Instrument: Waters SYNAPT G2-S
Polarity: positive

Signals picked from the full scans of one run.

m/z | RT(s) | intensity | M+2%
106.879 | 1837 | 6.0e2 | -
107.019 | 1837 | 5.0e2 | -
54.706 | 1837 | 5.0e2 | -
106.739 | 1837 | 5.0e2 | -
54.562 | 1837 | 4.9e2 | -
54.456 | 1837 | 4.8e2 | -
106.906 | 1837 | 4.6e2 | -
54.610 | 1837 | 4.3e2 | -
672.437 | 1837 | 4.2e2 | -
1194.201 | 1837 | 8.9e2 | -
54.574 | 1837 | 7.1e2 | -
948.380 | 1837 | 7.0e2 | -
54.554 | 1837 | 6.7e2 | -
54.642 | 1837 | 6.5e2 | -
106.658 | 1837 | 6.2e2 | -
54.513 | 1837 | 5.3e2 | -
54.620 | 1837 | 4.9e2 | -
54.725 | 1837 | 4.8e2 | -
54.673 | 1837 | 4.7e2 | -
54.660 | 1837 | 4.3e2 | -
106.793 | 1838 | 5.3e2 | -
54.592 | 1838 | 8.7e2 | -
1174.809 | 1838 | 7.1e2 | -
54.485 | 1838 | 5.4e2 | -
54.693 | 1838 | 4.7e2 | -
54.493 | 1838 | 1.0e3 | -
851.359 | 1838 | 9.2e2 | -
54.530 | 1838 | 8.8e2 | -
54.638 | 1838 | 7.9e2 | -
54.540 | 1838 | 7.6e2 | -
54.587 | 1838 | 7.3e2 | -
1174.391 | 1838 | 7.2e2 | -
773.306 | 1838 | 6.6e2 | -
54.476 | 1838 | 5.2e2 | -
1194.042 | 1838 | 5.0e2 | -
533.341 | 1838 | 4.7e2 | -
1174.516 | 1838 | 4.3e2 | -
54.523 | 1839 | 4.8e2 | -
791.406 | 1839 | 5.9e2 | -
831.285 | 1839 | 5.0e2 | -
529.392 | 1839 | 8.9e2 | -
212.237 | 1839 | 5.3e2 | -
949.379 | 1841 | 6.4e2 | -
1147.375 | 1841 | 4.7e2 | -
1146.559 | 1841 | 4.4e2 | -
987.423 | 1843 | 8.6e2 | -
530.152 | 1843 | 5.0e2 | -
59.832 | 1843 | 4.4e2 | -
911.319 | 1844 | 4.6e2 | -
149.023 | 1845 | 8.3e2 | -
947.383 | 1845 | 7.8e2 | -
326.378 | 1845 | 4.5e2 | -
703.212 | 1845 | 4.8e2 | -
413.266 | 1845 | 7.2e2 | -
1030.444 | 1845 | 5.1e2 | -
59.735 | 1845 | 5.1e2 | -
553.371 | 1845 | 4.4e2 | -
391.283 | 1845 | 5.8e2 | -
374.196 | 1845 | 4.8e2 | -
59.944 | 1845 | 4.4e2 | -
59.741 | 1845 | 5.1e2 | -
59.808 | 1845 | 5.0e2 | -
589.458 | 1846 | 4.8e2 | -
1139.632 | 1846 | 4.2e2 | -
947.376 | 1846 | 8.3e2 | -
949.380 | 1846 | 5.8e2 | -
987.416 | 1846 | 8.2e2 | -
429.239 | 1846 | 6.7e2 | -
715.335 | 1846 | 6.8e2 | -
813.286 | 1846 | 6.1e2 | -
494.353 | 1846 | 5.9e2 | -
870.300 | 1846 | 5.9e2 | -
702.211 | 1846 | 5.5e2 | -
771.295 | 1846 | 4.4e2 | -
671.428 | 1847 | 4.9e2 | -
951.371 | 1847 | 5.5e2 | 43
893.414 | 1847 | 7.3e2 | -
970.475 | 1847 | 5.8e2 | -
393.295 | 1848 | 6.5e2 | -
811.343 | 1848 | 5.2e2 | -
58.410 | 1848 | 5.0e2 | -
1186.390 | 1848 | 7.0e2 | -
1105.534 | 1848 | 4.7e2 | -
715.323 | 1848 | 4.3e2 | -
969.490 | 1849 | 5.3e2 | -
893.398 | 1849 | 4.7e2 | -
59.744 | 1849 | 4.4e2 | -
831.273 | 1850 | 9.0e2 | -
869.309 | 1850 | 7.0e2 | -
1090.422 | 1850 | 6.5e2 | -
773.305 | 1850 | 5.8e2 | -
58.532 | 1850 | 4.4e2 | -
58.308 | 1850 | 4.2e2 | -
58.382 | 1850 | 5.0e2 | -
58.340 | 1850 | 4.9e2 | -
58.359 | 1850 | 4.6e2 | -
242.284 | 1850 | 4.5e2 | -
58.299 | 1850 | 4.5e2 | -
869.291 | 1851 | 5.4e2 | -
1091.411 | 1851 | 5.0e2 | -
1049.395 | 1851 | 4.9e2 | -
515.537 | 1851 | 4.3e2 | -
494.355 | 1851 | 4.9e2 | -
852.362 | 1851 | 4.8e2 | -
589.458 | 1851 | 4.4e2 | -
334.338 | 1851 | 1.0e3 | -
1067.315 | 1851 | 6.4e2 | -
1068.313 | 1851 | 7.9e2 | -
791.400 | 1851 | 7.6e2 | -
612.182 | 1851 | 5.1e2 | -
910.335 | 1852 | 7.9e2 | -
1186.244 | 1852 | 4.5e2 | -
851.362 | 1853 | 1.0e3 | -
612.185 | 1853 | 4.8e2 | -
58.303 | 1853 | 5.0e2 | -
58.458 | 1853 | 4.4e2 | -
493.349 | 1853 | 7.4e2 | -
1090.420 | 1853 | 5.9e2 | -
572.488 | 1853 | 5.1e2 | -
279.093 | 1856 | 9.4e2 | -
1068.313 | 1856 | 6.3e2 | -
928.444 | 1856 | 6.2e2 | -
591.217 | 1857 | 4.4e2 | -
493.351 | 1857 | 7.4e2 | -
810.344 | 1857 | 5.6e2 | -
911.340 | 1857 | 4.3e2 | -
986.416 | 1857 | 6.9e2 | -
869.297 | 1857 | 6.0e2 | -
851.367 | 1858 | 5.3e2 | -
948.385 | 1858 | 4.6e2 | -
1069.316 | 1858 | 4.5e2 | -
182.191 | 1858 | 4.4e2 | -
791.396 | 1858 | 6.6e2 | -
893.414 | 1858 | 5.4e2 | -
1029.456 | 1858 | 5.0e2 | -
870.307 | 1858 | 4.4e2 | -
830.267 | 1859 | 9.9e2 | -
928.444 | 1859 | 6.3e2 | -
529.391 | 1859 | 5.3e2 | -
611.184 | 1859 | 5.7e2 | -
969.477 | 1859 | 8.6e2 | -
928.454 | 1859 | 6.4e2 | -
1046.380 | 1859 | 7.6e2 | -
1028.452 | 1859 | 7.3e2 | -
893.408 | 1859 | 4.6e2 | -
947.381 | 1860 | 4.8e2 | -
612.183 | 1860 | 4.2e2 | -
987.419 | 1860 | 4.8e2 | -
831.266 | 1860 | 8.3e2 | -
892.415 | 1860 | 6.6e2 | -
868.304 | 1860 | 6.2e2 | -
548.384 | 1860 | 5.3e2 | -
969.486 | 1860 | 6.0e2 | -
850.352 | 1860 | 5.2e2 | -
910.336 | 1860 | 5.2e2 | -
474.324 | 1861 | 5.0e2 | -
1067.316 | 1861 | 4.3e2 | -
389.397 | 1861 | 4.7e2 | -
532.372 | 1861 | 6.1e2 | -
486.504 | 1862 | 4.8e2 | -
397.162 | 1863 | 8.5e2 | -
892.403 | 1863 | 6.3e2 | -
493.350 | 1863 | 4.9e2 | -
790.396 | 1863 | 7.0e2 | -
531.369 | 1863 | 9.8e2 | -
1090.407 | 1865 | 4.6e2 | -
891.402 | 1865 | 4.9e2 | -
113.071 | 1865 | 4.9e2 | -
810.332 | 1866 | 4.6e2 | -
230.247 | 1866 | 4.9e2 | -
829.266 | 1866 | 8.6e2 | -
851.363 | 1866 | 5.2e2 | -
610.184 | 1866 | 4.6e2 | -
371.183 | 1867 | 4.8e2 | -
822.348 | 1867 | 4.7e2 | -
810.337 | 1867 | 6.8e2 | -
790.401 | 1867 | 5.7e2 | -
986.418 | 1867 | 4.4e2 | -
892.405 | 1867 | 4.3e2 | -
967.483 | 1868 | 6.5e2 | -
150.113 | 1868 | 4.2e2 | -
493.353 | 1869 | 4.8e2 | -
529.396 | 1869 | 4.2e2 | -
397.161 | 1869 | 5.3e2 | -
714.332 | 1869 | 4.9e2 | -
239.092 | 1869 | 4.3e2 | -
1046.386 | 1870 | 6.4e2 | -
926.450 | 1871 | 4.6e2 | -
830.272 | 1871 | 4.7e2 | -
535.255 | 1872 | 5.6e2 | -
549.316 | 1873 | 8.4e2 | -
113.071 | 1873 | 5.4e2 | -
240.268 | 1873 | 5.4e2 | -
830.264 | 1873 | 4.8e2 | -
361.366 | 1873 | 4.6e2 | -
150.112 | 1875 | 6.5e2 | -
414.138 | 1876 | 4.4e2 | -
810.334 | 1876 | 4.3e2 | -
358.175 | 1877 | 4.6e2 | -
371.185 | 1878 | 4.3e2 | -
475.138 | 1881 | 6.5e2 | -
397.161 | 1883 | 8.8e2 | -
491.113 | 1883 | 8.6e2 | -
533.342 | 1883 | 5.3e2 | -
360.362 | 1886 | 7.3e2 | -
435.148 | 1888 | 4.3e2 | -
491.112 | 1889 | 9.7e2 | -
397.162 | 1890 | 6.3e2 | -
157.042 | 1890 | 5.2e2 | -
333.334 | 1891 | 6.7e2 | -
333.336 | 1895 | 4.2e2 | -
491.113 | 1896 | 9.5e2 | -
413.135 | 1896 | 5.8e2 | -
150.113 | 1897 | 4.7e2 | -
398.163 | 1897 | 4.3e2 | -
413.135 | 1902 | 5.5e2 | -
491.113 | 1903 | 5.2e2 | -
397.161 | 1903 | 4.7e2 | -
304.301 | 1910 | 6.5e2 | -
157.043 | 1911 | 5.5e2 | -
304.298 | 1914 | 4.8e2 | -
332.331 | 1927 | 4.2e2 | -
279.091 | 1930 | 7.0e2 | -
279.094 | 1934 | 6.0e2 | -
274.932 | 1946 | 4.4e2 | -
279.093 | 1955 | 6.0e2 | -
279.093 | 1969 | 5.8e2 | -
274.931 | 1973 | 4.4e2 | -
279.093 | 1991 | 5.5e2 | -
279.092 | 2010 | 6.3e2 | -
274.931 | 2014 | 4.4e2 | -
274.933 | 2027 | 4.2e2 | -
279.093 | 2058 | 4.9e2 | -
98.975 | 2098 | 4.7e2 | -
279.093 | 2098 | 4.9e2 | -
